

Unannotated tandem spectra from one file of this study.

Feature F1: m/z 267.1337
	131.0849 (I=3)
	146.0609 (I=4)
	147.0677 (I=4)
	148.0772 (I=4)
	158.0918 (I=6)
	159.0757 (I=10)
	160.0773 (I=4)
	160.1123 (I=7)
	170.0550 (I=3)
	171.0680 (I=16)
	174.0914 (I=18)
	176.1065 (I=22)
	186.0911 (I=83)
	188.1070 (I=100)
	217.1337 (I=80)
